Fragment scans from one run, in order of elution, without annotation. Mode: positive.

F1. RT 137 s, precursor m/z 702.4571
74.0970:999 85.9967:42 136.8226:53 147.1855:155 183.1622:821 185.1588:108 673.3773:47

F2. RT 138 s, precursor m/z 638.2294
74.0971:999 183.1622:106 217.7564:195 303.3296:53 309.0325:39 327.0993:36 374.4281:36

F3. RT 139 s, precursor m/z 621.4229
74.0971:999 147.1856:109 183.1623:567 185.1593:127

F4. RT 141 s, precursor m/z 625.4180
74.0971:999 75.1004:39 147.1856:113 183.1625:240 185.1593:389

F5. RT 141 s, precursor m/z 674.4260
74.0971:999 96.9062:31 129.8898:33 147.1855:134 183.1623:818 185.1597:164 218.9295:139 292.2267:41 303.3292:32

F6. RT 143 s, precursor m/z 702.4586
74.0970:997 147.1857:165 183.1623:999 185.1591:188 212.2116:56 303.3107:75 303.3445:82

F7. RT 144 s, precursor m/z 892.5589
74.0971:745 147.1857:183 183.1624:999 185.1594:155 292.2275:77 401.2943:260 403.2921:157

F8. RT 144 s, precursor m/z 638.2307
50.9363:34 74.0970:999 147.1852:61 183.1620:140 303.3291:48 409.2764:37 480.0204:39 508.9048:43

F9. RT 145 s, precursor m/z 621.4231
74.0971:999 147.1858:98 183.1623:561 185.1593:152

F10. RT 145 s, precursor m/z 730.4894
74.0971:999 147.1857:135 183.1624:892 185.1594:169 292.2283:44

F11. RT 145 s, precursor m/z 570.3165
74.0971:666 96.0789:115 105.9112:59 132.0553:999 134.0523:279 147.1864:51 183.1622:125 205.1439:104 243.1152:70 342.9505:54

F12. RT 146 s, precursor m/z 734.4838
74.0971:999 147.1858:130 183.1623:496 185.1594:445 294.2254:31

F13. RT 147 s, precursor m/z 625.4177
74.0971:999 75.1003:40 147.1853:80 183.1624:257 185.1593:333

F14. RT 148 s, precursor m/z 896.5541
74.0970:999 147.1857:197 183.1623:911 185.1592:544 292.2251:61 294.2246:113 303.3213:59 401.2924:92 403.2892:314 405.2901:192

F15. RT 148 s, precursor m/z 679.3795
74.0970:685 96.0788:111 132.0551:999 134.0519:264 183.1620:204 185.1598:105 205.1438:191 221.8312:74 241.1202:170 243.1179:75

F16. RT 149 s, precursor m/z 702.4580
74.0970:917 147.1851:134 161.7980:55 183.1624:999 185.1586:180 223.8432:79 292.2316:50

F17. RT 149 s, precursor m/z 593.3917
61.8982:65 74.0971:999 147.1849:100 183.1623:479 185.1593:180 201.8996:62 350.6990:74 467.9450:68 570.8763:77

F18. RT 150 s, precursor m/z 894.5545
74.0970:789 147.1857:189 183.1623:999 185.1593:311 292.2280:68 294.2245:31 401.2930:170 403.2902:231

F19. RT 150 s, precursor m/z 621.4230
74.0970:999 147.1856:85 183.1623:503 185.1592:124

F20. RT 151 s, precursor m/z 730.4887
74.0971:999 147.1858:145 183.1624:884 185.1593:171 292.2282:54

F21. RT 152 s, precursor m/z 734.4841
74.0970:999 147.1857:123 183.1624:518 184.1654:34 185.1594:466 294.2243:31 403.2888:30

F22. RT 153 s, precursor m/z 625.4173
74.0971:999 75.1005:37 147.1861:72 183.1624:215 185.1594:325 218.7755:56

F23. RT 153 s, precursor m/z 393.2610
57.0706:108 70.0658:103 74.0970:999 86.0965:39 183.1488:40 206.1291:214 274.2171:51

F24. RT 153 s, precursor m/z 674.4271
74.0971:999 137.8277:33 137.8397:36 147.1852:151 183.1623:906 185.1588:150 292.2276:54 294.2266:36 467.9771:35 507.5101:38

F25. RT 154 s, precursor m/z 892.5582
74.0971:680 147.1857:151 183.1624:999 185.1595:137 217.7698:134 292.2274:81 303.3330:32 401.2933:208 403.2917:143

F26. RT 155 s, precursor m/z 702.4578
62.9280:49 69.9504:49 74.0971:999 147.1853:99 165.0194:50 183.1628:862 185.1587:167 222.1037:130

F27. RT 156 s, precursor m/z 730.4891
74.0971:999 147.1857:123 183.1623:816 185.1594:152 292.2270:41

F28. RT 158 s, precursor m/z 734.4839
74.0971:999 147.1858:140 183.1624:550 184.1655:51 185.1594:513 219.1551:36 294.2245:44

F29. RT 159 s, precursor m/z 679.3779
74.0971:703 96.0788:82 132.0552:999 134.0523:175 183.1615:236 205.1439:146 220.2714:117 241.1201:144 350.1858:66 352.1814:70

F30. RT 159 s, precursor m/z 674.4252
74.0970:999 111.9176:37 147.1850:135 183.1624:712 185.1591:150 224.0168:66 229.7416:34 292.2256:48 345.0662:38 377.0678:39

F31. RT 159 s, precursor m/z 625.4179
74.0971:999 147.1859:85 183.1625:222 185.1593:338

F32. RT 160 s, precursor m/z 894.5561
74.0971:786 147.1855:170 183.1624:999 185.1593:368 219.0847:91 292.2286:70 294.2249:52 401.2956:132 403.2912:234 405.2908:49

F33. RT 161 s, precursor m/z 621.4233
74.0971:999 147.1857:91 183.1624:518 185.1593:120

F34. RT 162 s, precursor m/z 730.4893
74.0971:999 147.1857:137 183.1624:856 185.1594:176 292.2280:45

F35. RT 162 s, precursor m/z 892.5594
74.0971:636 147.1856:157 183.1624:999 185.1602:117 292.2270:63 401.2929:210 403.2907:164

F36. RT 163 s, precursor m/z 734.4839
74.0971:999 147.1858:161 183.1624:591 184.1648:43 185.1594:524 294.2257:53

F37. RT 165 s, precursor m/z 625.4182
74.0970:999 75.1003:34 147.1855:110 183.1624:249 185.1595:374 303.3349:36

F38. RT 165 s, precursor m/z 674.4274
74.0971:999 147.1851:85 183.1625:892 185.1590:185 303.3462:37 412.0801:37

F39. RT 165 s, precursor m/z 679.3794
74.0970:742 96.0787:88 132.0551:999 134.0521:200 183.1626:262 185.1594:90 205.1439:187 220.9408:126 241.1208:175 350.1854:97

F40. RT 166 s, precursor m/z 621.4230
74.0970:999 147.1856:104 183.1623:530 185.1593:134

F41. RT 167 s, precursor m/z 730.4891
74.0971:999 147.1857:144 183.1624:869 185.1595:163 292.2280:40

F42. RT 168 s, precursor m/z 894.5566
74.0971:838 147.1856:176 183.1624:999 185.1594:338 219.8268:44 292.2280:88 294.2257:55 401.2942:146 403.2925:266 405.2874:40

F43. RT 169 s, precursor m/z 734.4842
74.0971:999 75.1003:31 147.1858:141 183.1624:520 184.1654:34 185.1593:500 294.2240:33

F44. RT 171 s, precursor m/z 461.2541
57.0706:104 74.0971:999 132.0552:43 220.7549:44 243.1130:329

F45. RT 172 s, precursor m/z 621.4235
74.0971:999 147.1857:102 183.1624:511 185.1594:137

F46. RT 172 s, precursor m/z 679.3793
74.0971:649 96.0788:74 132.0552:999 134.0526:195 147.1856:76 183.1628:239 205.1438:123 221.7429:66 241.1198:103 350.1861:92

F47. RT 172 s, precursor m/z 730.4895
74.0971:999 147.1857:132 183.1624:805 185.1594:164 292.2281:41

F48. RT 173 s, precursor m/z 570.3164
74.0971:723 96.0788:111 132.0553:999 134.0524:223 147.1850:42 183.1609:116 205.1435:114 220.0873:154 241.1191:44 340.1993:55

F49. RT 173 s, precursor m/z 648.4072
70.0658:389 74.0970:108 86.0971:77 137.0349:118 149.0342:57 205.0972:147 222.1241:679 229.1548:592 250.1190:118 326.2074:999

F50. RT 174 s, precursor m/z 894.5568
74.0971:857 147.1858:175 183.1624:999 185.1593:365 292.2283:83 294.2258:46 401.2935:172 403.2915:292 405.2899:52

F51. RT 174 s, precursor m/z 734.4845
74.0971:999 147.1858:134 183.1625:474 184.1658:31 185.1595:490 294.2254:31

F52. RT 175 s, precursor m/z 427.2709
57.0705:102 74.0971:999 217.7552:104 217.7808:44 303.3289:51

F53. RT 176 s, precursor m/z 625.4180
74.0971:999 75.1000:31 147.1856:102 183.1623:284 185.1593:362

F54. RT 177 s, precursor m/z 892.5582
74.0971:726 147.1851:129 183.1623:999 185.1595:140 292.2272:101 401.2938:255 403.2895:168

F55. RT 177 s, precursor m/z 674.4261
74.0971:999 124.9774:39 147.1853:91 183.1624:841 185.1589:144 242.0775:37 292.2295:47 303.3164:42 303.3520:41 469.0718:41

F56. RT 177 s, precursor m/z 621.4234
74.0971:999 147.1857:106 183.1624:526 185.1594:133

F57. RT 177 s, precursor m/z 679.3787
74.0970:686 96.0787:82 132.0552:999 134.0521:145 183.1623:206 185.1594:83 205.1445:200 241.1202:124 243.1178:59 352.1829:59

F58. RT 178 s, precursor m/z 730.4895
74.0971:999 147.1856:133 183.1624:821 185.1593:151 292.2280:44

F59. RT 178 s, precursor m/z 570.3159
74.0970:829 96.0787:100 132.0552:999 134.0524:286 167.9060:48 183.1617:129 205.1448:111 241.1204:55 256.0919:50 287.2457:54

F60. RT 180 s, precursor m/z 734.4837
74.0971:999 147.1857:138 183.1624:536 184.1663:33 185.1593:509 219.0855:37 294.2257:48

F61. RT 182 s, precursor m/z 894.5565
74.0971:843 147.1858:153 183.1623:999 185.1595:327 220.9077:34 292.2278:101 294.2255:64 401.2920:144 403.2918:241 405.2886:57

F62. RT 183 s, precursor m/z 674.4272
74.0971:999 147.1854:135 183.1625:905 185.1592:175 217.7479:81 217.7735:158 232.2284:35 265.1809:36 303.3346:81 481.5594:36

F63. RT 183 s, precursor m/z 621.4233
74.0970:999 147.1857:105 183.1623:509 185.1593:120

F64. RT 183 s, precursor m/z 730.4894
74.0971:999 147.1857:144 183.1623:924 185.1592:185 292.2279:51

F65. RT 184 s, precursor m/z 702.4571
65.0455:44 74.0971:999 79.0674:50 127.1019:50 147.1853:109 183.1621:651 185.1595:126 303.3426:105 344.2740:59

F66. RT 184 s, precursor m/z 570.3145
74.0970:786 96.0790:147 132.0553:999 134.0525:235 183.1618:121 205.1445:126 214.1460:45 220.9898:123 241.1204:85 243.1164:61

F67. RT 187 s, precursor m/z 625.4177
74.0970:999 147.1855:108 183.1622:230 185.1593:360

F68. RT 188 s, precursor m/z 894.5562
74.0971:865 147.1859:168 183.1624:999 185.1594:309 218.9315:96 292.2281:66 294.2256:36 401.2935:135 403.2916:245

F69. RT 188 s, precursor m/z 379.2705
57.0706:117 74.0970:999 148.0758:638 261.1599:224 289.1542:34 303.3258:37

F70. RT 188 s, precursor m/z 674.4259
64.9020:31 74.0971:999 147.1853:123 183.1625:739 185.1592:161 194.8020:33 219.9723:110 220.8690:38 305.0849:33 403.2874:31

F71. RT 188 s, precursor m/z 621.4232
74.0970:999 147.1856:92 183.1623:517 185.1593:127

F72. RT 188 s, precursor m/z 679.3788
74.0971:680 96.0787:57 132.0552:999 134.0524:219 147.1853:65 183.1622:248 205.1441:155 217.7689:231 241.1211:147 352.1834:71

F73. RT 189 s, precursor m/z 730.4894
74.0971:999 147.1857:134 183.1624:863 185.1593:175 292.2281:49

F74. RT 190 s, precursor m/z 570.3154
74.0971:806 96.0788:122 132.0553:999 134.0524:182 183.1626:116 205.1437:89 241.1210:61 303.3127:108 303.3492:60 555.6241:45

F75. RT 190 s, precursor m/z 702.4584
57.9351:56 74.0971:999 102.1184:59 147.1855:138 183.1622:968 185.1591:120 511.0402:79 604.0980:71

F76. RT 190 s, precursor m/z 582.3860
70.0658:999 74.0971:199 156.1022:35 217.9093:204 229.1552:120 281.1497:117 303.3242:49 326.2070:176 464.3051:32

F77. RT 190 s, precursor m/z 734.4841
74.0970:999 147.1855:124 183.1624:542 185.1594:540 294.2251:37

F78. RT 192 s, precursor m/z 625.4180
74.0971:999 147.1859:83 183.1625:245 185.1593:389 224.0305:32

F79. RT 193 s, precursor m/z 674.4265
74.0971:999 147.1857:106 183.1625:672 185.1598:150 219.0493:68 292.2289:43

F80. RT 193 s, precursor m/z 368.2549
57.0707:77 74.0971:999 86.0970:68 135.9076:53 146.0605:63 179.1179:664 181.1335:135 209.1285:82 277.1554:106 364.2729:54

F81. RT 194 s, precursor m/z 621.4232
74.0970:999 147.1856:101 183.1623:528 185.1594:127

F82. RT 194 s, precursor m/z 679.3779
74.0971:596 96.0787:96 132.0552:999 134.0524:166 183.1625:235 185.1595:81 205.1451:167 241.1212:158 243.1183:76 352.1834:84

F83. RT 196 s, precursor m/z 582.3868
70.0658:999 74.0971:162 156.1019:43 229.1535:119 281.1499:134 326.2072:174

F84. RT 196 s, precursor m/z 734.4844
74.0970:999 75.1001:31 147.1857:161 183.1624:597 184.1654:36 185.1593:564 294.2248:47

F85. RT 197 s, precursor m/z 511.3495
57.0707:68 70.0658:716 74.0971:999 75.1003:78 182.1177:315 210.1124:389 223.2833:63 229.1548:95 279.1708:50 307.1654:123

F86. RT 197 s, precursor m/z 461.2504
57.0705:152 74.0971:999 96.0788:38 132.0551:155 191.2265:39 274.1330:33 303.3104:78 303.3510:74 304.1583:31 333.0021:33

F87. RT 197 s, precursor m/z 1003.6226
74.0970:595 147.1857:172 183.1625:999 184.1669:57 185.1420:44 185.1584:310 194.8370:55 401.2949:186 403.2916:268 974.4948:51

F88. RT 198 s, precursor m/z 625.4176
74.0970:999 147.1858:98 183.1624:262 185.1595:357 218.8288:80

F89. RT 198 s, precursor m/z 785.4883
74.0970:999 147.1861:97 183.1622:715 185.1595:328 401.3015:60 403.2899:100 711.0563:58

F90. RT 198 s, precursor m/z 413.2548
57.0705:75 74.0971:987 148.0757:999 295.1436:239 323.1393:35

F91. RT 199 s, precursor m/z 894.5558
74.0970:911 147.1857:203 183.1623:999 185.1594:302 239.7317:33 292.2282:56 294.2250:41 303.3104:30 401.2929:160 403.2902:244

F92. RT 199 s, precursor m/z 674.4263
55.0696:35 65.0787:37 74.0971:999 147.1854:145 183.1623:901 185.1592:207 241.9940:38 292.2293:56

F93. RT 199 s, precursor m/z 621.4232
74.0970:999 147.1855:96 183.1624:540 185.1593:128

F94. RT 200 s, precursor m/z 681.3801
74.0971:705 96.0788:109 132.0552:999 134.0523:466 183.1623:141 185.1595:112 205.1442:202 207.1417:74 243.1183:89 352.1844:122

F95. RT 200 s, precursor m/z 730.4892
74.0971:999 147.1857:125 183.1624:810 185.1593:159 292.2281:37

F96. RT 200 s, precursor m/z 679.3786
74.0970:620 96.0782:94 132.0552:999 134.0524:168 183.1623:180 185.1586:91 205.1440:166 241.1206:111 350.1868:63 352.1838:59

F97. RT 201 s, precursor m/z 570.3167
74.0971:833 95.9267:48 96.0789:114 132.0551:999 134.0527:239 147.1854:52 183.1620:125 205.1433:84 316.2308:52 536.3923:64

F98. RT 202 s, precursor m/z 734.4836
74.0970:999 147.1856:121 183.1623:504 185.1593:474 294.2249:31

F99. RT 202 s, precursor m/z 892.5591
74.0970:714 147.1856:158 183.1623:999 185.1594:144 217.8839:64 217.9106:67 292.2279:88 303.3347:38 401.2937:264 403.2907:162

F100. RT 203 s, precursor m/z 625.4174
74.0970:999 147.1856:79 183.1623:255 185.1591:381 229.1545:33 303.3245:56

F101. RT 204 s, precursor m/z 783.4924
74.0971:999 140.1516:57 147.1856:158 183.1623:894 185.1592:117 240.1966:61 272.8071:57 292.2245:67 401.2917:74

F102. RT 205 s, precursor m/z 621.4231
74.0970:999 147.1856:96 183.1624:500 185.1593:120

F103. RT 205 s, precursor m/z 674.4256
74.0971:999 78.0750:34 147.1855:142 183.1625:853 185.1594:162 303.3164:71 357.2177:36 383.0077:34

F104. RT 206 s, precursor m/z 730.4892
74.0970:999 147.1856:132 183.1623:870 185.1593:179 292.2276:45

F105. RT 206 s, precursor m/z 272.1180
64.0952:36 105.0694:41 157.0965:36 158.0994:52 163.0704:40 181.8051:37 219.0889:146 226.1607:43 252.2211:39 272.1177:999

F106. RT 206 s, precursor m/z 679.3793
74.0970:708 96.0788:90 132.0552:999 134.0521:199 183.1628:247 205.1445:177 241.1209:141 243.1179:88 350.1867:72 352.1835:70

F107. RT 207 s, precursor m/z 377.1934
74.0970:105 110.9958:45 214.0506:47 377.1932:999

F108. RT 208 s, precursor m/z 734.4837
74.0970:999 147.1856:132 183.1623:490 185.1593:468 217.9502:51 294.2250:33

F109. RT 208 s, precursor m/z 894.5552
74.0970:799 147.1854:161 183.1623:999 184.1664:31 185.1593:329 292.2274:78 294.2248:64 401.2943:146 403.2912:235 405.2895:48

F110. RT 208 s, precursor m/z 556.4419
57.0705:102 59.0498:165 74.0970:999 117.0911:70

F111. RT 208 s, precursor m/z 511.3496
57.0707:102 70.0658:979 74.0971:999 116.0709:511 182.1176:519 210.1125:638 217.2413:219 229.1547:93 279.1708:72 307.1655:119

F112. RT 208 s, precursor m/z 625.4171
74.0971:999 147.1858:86 183.1625:253 185.1595:330

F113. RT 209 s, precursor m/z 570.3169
74.0970:865 96.0787:154 132.0552:999 134.0523:199 147.1853:51 183.1619:135 205.1443:116 303.3121:86 303.3483:75 556.6242:50

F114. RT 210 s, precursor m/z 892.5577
74.0970:665 147.1857:162 183.1623:999 185.1594:156 292.2275:74 401.2930:228 403.2917:132

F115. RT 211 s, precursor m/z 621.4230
70.0658:71 74.0970:999 147.1857:90 183.1623:507 185.1591:123

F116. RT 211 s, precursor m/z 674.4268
74.0970:999 147.0280:39 147.1856:172 148.1756:36 183.1625:853 185.1589:156 294.2234:48 303.3063:37 303.3377:70 618.0897:41

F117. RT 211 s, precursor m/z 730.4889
74.0971:999 147.1856:142 183.1624:907 185.1593:163 292.2279:49

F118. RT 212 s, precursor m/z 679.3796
74.0970:637 96.0786:84 132.0551:999 134.0522:228 183.1623:230 205.1439:139 219.1705:148 241.1196:93 350.1857:105 352.1822:80

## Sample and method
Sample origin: Bacillus subtilis
Run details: treatment: sulfamethoxazole
Data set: ChemProp2-Xenobiotic Metabolism
Tags: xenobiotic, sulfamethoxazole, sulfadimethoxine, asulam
